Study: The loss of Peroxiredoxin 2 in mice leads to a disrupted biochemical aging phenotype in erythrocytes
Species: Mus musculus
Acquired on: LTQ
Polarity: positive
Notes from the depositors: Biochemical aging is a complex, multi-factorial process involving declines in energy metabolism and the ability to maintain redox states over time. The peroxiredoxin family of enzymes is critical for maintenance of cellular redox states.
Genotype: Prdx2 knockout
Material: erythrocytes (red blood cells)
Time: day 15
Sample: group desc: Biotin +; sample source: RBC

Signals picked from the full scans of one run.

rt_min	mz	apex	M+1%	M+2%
5.57	803.3	8.3e3	-	-
5.58	522.4	5.2e4	-	-
5.58	862.5	8.6e3	-	-
5.58	194.1	6.9e3	-	-
5.58	270.3	4.3e4	-	-
5.59	694.5	4.0e4	-	-
5.59	606.3	1.4e4	-	-
5.59	688.3	7.2e3	-	-
5.60	791.8	4.5e4	-	-
5.60	556.2	1.9e4	-	-
5.60	747.3	1.6e4	74	-
5.60	331.1	1.3e4	-	-
5.60	685.9	1.1e4	-	-
5.60	679.2	9.6e3	-	-
5.60	319.6	9.0e3	-	-
5.60	222.3	7.5e3	-	-
5.61	714.5	1.1e4	53	-
5.61	845.2	9.4e3	-	-
5.61	146.4	6.2e3	-	-
5.61	650.6	1.8e4	-	-
5.61	336.4	1.6e4	-	-
5.61	729.7	1.1e4	-	-
5.62	793.3	3.9e4	-	-
5.62	714.8	2.1e4	27	-
5.62	149.1	1.3e4	-	-
5.62	716.2	8.5e3	-	-
5.62	905.0	8.3e3	-	-
5.63	404.2	2.7e4	-	-
5.63	894.6	2.4e4	-	-
5.63	570.4	1.8e4	-	-
5.63	230.0	1.2e4	-	-
5.63	890.4	1.2e4	-	-
5.63	233.3	1.1e4	-	-
5.63	620.3	9.5e3	-	-
5.63	564.2	7.4e3	-	-
5.64	892.7	3.7e4	53	-
5.64	453.3	2.9e4	-	-
5.64	539.4	2.1e4	-	-
5.64	477.5	2.0e4	-	-
5.64	507.3	2.0e4	-	-
5.64	541.2	1.8e4	-	-
5.64	468.2	1.6e4	-	-
5.64	697.6	1.3e4	-	-
5.64	527.4	9.7e3	-	-
5.64	693.5	9.4e3	-	-
5.64	438.3	3.3e4	-	-
5.64	501.6	2.3e4	-	-
5.64	708.5	2.0e4	-	-
5.64	415.5	1.8e4	-	-
5.64	213.1	1.6e4	-	-
5.64	875.5	1.3e4	-	-
5.64	649.6	1.1e4	-	-
5.64	711.3	1.0e4	-	-
5.64	526.1	1.0e4	-	-
5.64	487.3	8.0e3	-	-
5.64	543.3	7.7e3	-	-
5.65	256.3	2.9e4	-	-
5.65	443.3	2.2e4	-	-
5.65	569.1	1.9e4	-	-
5.65	532.3	1.7e4	-	-
5.65	189.1	1.5e4	-	-
5.65	857.5	1.4e4	-	-
5.65	444.3	1.4e4	-	-
5.65	469.3	1.2e4	-	-
5.65	513.2	1.2e4	-	-
5.65	158.3	1.2e4	-	-
5.65	254.3	1.2e4	-	-
5.65	906.0	9.1e3	-	-
5.65	592.3	8.4e3	-	-
5.65	143.2	7.5e3	-	-
5.66	453.7	3.6e4	-	-
5.66	350.2	2.9e4	-	-
5.66	743.8	2.7e4	-	-
5.66	363.2	2.6e4	-	-
5.66	410.0	2.4e4	-	-
5.66	408.9	2.3e4	-	-
5.66	434.2	2.2e4	-	-
5.66	740.5	2.0e4	-	-
5.66	283.3	2.0e4	-	-
5.66	315.4	1.8e4	-	-
5.66	680.1	1.7e4	-	-
5.66	301.2	1.7e4	-	-
5.66	473.4	1.7e4	-	-
5.66	568.3	1.6e4	-	-
5.66	825.0	1.2e4	-	-
5.66	451.3	1.1e4	-	-
5.66	644.4	1.0e4	-	-
5.66	915.6	9.2e3	-	-
5.66	176.1	9.0e3	-	-
5.66	236.2	8.8e3	-	-
5.66	529.3	7.8e3	-	-
5.66	486.3	7.8e3	-	-
5.66	684.0	7.7e3	-	-
5.66	712.8	6.6e3	-	-
5.66	252.1	6.6e3	-	-
5.66	435.2	3.9e4	-	-
5.66	449.9	3.4e4	-	-
5.66	478.0	3.3e4	-	-
5.66	766.3	3.1e4	-	-
5.66	829.5	2.5e4	-	-
